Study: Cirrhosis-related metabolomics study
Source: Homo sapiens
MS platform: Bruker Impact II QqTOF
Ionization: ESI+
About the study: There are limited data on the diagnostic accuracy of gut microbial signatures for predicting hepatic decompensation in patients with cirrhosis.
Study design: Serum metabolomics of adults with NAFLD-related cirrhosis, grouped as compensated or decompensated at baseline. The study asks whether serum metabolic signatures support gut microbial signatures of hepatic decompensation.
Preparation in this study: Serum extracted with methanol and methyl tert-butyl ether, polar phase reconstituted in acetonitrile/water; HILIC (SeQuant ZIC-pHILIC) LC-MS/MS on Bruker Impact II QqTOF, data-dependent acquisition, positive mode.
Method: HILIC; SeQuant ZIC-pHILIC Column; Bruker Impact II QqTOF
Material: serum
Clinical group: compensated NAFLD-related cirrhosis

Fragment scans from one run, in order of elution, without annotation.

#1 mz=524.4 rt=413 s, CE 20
524.4,100
184.1,96
104.1,71
522.4,26
185.1,6
506.4,6
105.1,4

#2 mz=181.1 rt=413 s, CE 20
69.0,100
133.0,25

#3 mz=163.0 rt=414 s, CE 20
74.1,100

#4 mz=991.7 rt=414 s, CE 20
991.7,100
496.3,13
497.4,4
989.7,2
104.1,1
599.4,1

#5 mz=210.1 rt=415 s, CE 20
101.0,100
75.0,54

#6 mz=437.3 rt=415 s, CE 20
337.3,100
155.0,89
263.2,50
419.3,47

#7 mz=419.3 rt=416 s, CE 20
155.0,100

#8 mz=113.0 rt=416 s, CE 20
113.0,100
70.0,94

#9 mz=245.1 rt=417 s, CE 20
113.0,100

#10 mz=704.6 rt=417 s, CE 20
184.1,100
704.6,22
185.1,7
702.6,6

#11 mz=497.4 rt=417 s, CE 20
184.1,100
104.1,63
497.4,25
185.1,5
478.3,5

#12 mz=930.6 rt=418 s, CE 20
496.3,100
497.4,29
524.4,9
522.4,6
498.4,5

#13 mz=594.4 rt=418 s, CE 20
586.4,100

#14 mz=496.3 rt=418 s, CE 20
184.1,100
496.3,97
104.1,65
478.3,5
185.1,5

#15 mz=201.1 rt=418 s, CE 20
84.0,100
90.1,43

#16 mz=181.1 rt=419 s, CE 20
69.0,100

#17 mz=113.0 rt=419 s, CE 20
113.0,100
70.0,97
96.0,71

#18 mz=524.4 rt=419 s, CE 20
524.4,100
184.1,90
104.1,71
522.4,28
506.4,5
185.1,5

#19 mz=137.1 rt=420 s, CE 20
137.1,100

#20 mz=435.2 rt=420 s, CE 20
337.3,100
155.0,92

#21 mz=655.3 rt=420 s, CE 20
393.2,100
313.3,78
113.0,50

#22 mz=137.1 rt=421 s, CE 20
137.1,100
110.0,25
119.0,18

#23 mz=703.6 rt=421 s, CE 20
184.1,100
703.6,40
701.6,12
185.1,5

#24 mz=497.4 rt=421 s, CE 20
184.1,100
104.1,68
497.4,27
185.1,6
478.3,5

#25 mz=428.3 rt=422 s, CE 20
313.3,100
393.2,96
155.0,53
314.3,28
394.3,21
99.0,19
239.2,12
95.1,10
71.1,9
85.1,9
311.3,8
173.0,8

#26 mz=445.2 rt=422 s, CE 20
201.1,100
113.0,94

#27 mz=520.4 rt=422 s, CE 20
184.1,100
104.1,90
520.3,40
506.4,6
86.1,5

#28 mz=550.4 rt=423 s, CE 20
550.4,100
548.4,98
184.1,93
104.1,62

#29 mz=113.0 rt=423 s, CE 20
113.0,100
70.0,78

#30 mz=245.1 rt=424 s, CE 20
113.0,100
188.1,31
146.1,21
